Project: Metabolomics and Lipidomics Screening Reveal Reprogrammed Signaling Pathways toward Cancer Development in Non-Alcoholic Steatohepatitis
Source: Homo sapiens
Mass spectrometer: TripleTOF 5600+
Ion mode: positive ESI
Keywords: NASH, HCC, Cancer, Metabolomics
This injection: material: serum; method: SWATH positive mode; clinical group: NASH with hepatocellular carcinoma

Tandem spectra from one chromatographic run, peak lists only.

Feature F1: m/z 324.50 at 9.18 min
180.1019 0.46
197.9275 0.34
199.1232 0.27
233.1438 0.29
237.0884 0.38
241.0938 0.55
256.0988 0.37
283.1092 0.57
284.1117 0.42
285.1314 0.30
301.1316 1.00
302.1070 0.51
303.1526 0.53
317.1125 0.35

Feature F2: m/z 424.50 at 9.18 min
89.0595 0.69
133.0849 1.00
177.1116 0.57
221.1364 0.31
299.1361 0.42
384.2349 0.43
392.7473 0.31
404.2311 0.35
406.2464 0.66
406.7456 0.34
413.2480 0.36
414.7573 0.74
415.0885 0.32
415.2555 0.63

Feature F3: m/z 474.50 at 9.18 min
133.0842 0.50
147.0634 0.30
207.0310 0.31
221.0871 0.33
341.0172 0.91
342.0182 0.37
429.0891 0.51
430.0910 0.34
443.2821 0.52
445.1176 1.00
447.1154 0.33
454.2238 0.30
457.2671 0.33
465.2721 0.51

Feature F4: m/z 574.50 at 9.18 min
89.0601 0.52
133.0866 1.00
177.1129 0.42
239.1502 0.28
283.1784 0.23
287.1519 0.24
545.3187 0.41
553.8302 0.46
554.3314 0.39
562.3455 0.66
564.3648 0.25
567.3313 0.97
567.8350 0.38
569.3138 0.41

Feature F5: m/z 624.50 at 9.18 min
133.0853 0.58
177.1110 0.36
355.0691 0.50
597.8598 0.58
598.3552 0.40
606.3691 0.98
606.8702 0.45
608.3632 0.57
610.1855 1.00
611.1904 0.55
612.1846 0.46
613.3314 0.42
619.8705 0.54
620.3780 0.39

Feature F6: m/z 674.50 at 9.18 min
120.0790 0.67
177.0856 1.00
253.1153 0.44
324.1530 0.41
497.1947 0.39
611.2444 0.58
652.4052 0.25
654.2557 0.48
654.7562 0.42
655.2551 0.42
663.2586 0.57
663.7592 0.54
664.2621 0.31
669.3072 0.28

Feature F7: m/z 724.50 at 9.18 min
177.0869 0.67
324.1553 0.38
698.7855 0.78
699.2844 1.00
699.7828 0.60
700.2863 0.30
709.7737 0.49
710.2723 0.44
710.7798 0.27
717.3660 0.38
717.7615 0.48
718.2628 0.56
718.7607 0.31
721.2675 0.28

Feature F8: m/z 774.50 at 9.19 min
757.3710 0.33
758.3614 0.07
759.2308 0.12
761.3975 1.00
762.3987 0.48
763.4135 0.27
764.4131 0.12
765.4570 0.08
765.9801 0.07
767.4620 0.26
768.4615 0.10
768.7053 0.07
769.7215 0.09
770.4814 0.09

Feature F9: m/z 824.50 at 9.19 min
133.0860 0.04
801.2579 0.04
801.3870 0.27
802.3877 0.12
803.3926 0.07
805.4204 1.00
806.4236 0.39
807.4317 0.26
808.4523 0.12
811.4891 0.12
812.4949 0.06
819.4080 0.05
821.5071 0.06
821.7540 0.05

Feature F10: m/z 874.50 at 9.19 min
850.4461 0.75
851.4473 1.00
852.4700 0.45
853.0220 0.18
853.2755 0.25
853.5270 0.40
853.7775 0.23
854.0273 0.14
857.2922 0.16
862.5125 0.16
868.5099 0.97
869.5135 0.49
870.5266 0.24
871.5226 0.15

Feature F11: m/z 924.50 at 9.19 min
884.8114 0.29
905.5464 0.30
908.5505 0.64
908.8088 0.42
909.0583 0.50
909.3063 0.33
909.5564 0.42
912.5302 1.00
913.0576 0.28
913.5518 0.46
914.5480 0.52
917.5134 0.49
918.5547 0.32
919.5517 0.35

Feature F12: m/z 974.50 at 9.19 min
950.5809 0.83
951.5505 1.00
952.9213 0.73
953.5527 0.76
957.5559 0.95
957.8136 0.80
958.5649 0.79
959.5408 0.88
962.3337 0.70
962.8422 0.82
966.5756 0.70
967.5821 0.66
971.3819 0.75
971.5850 0.73
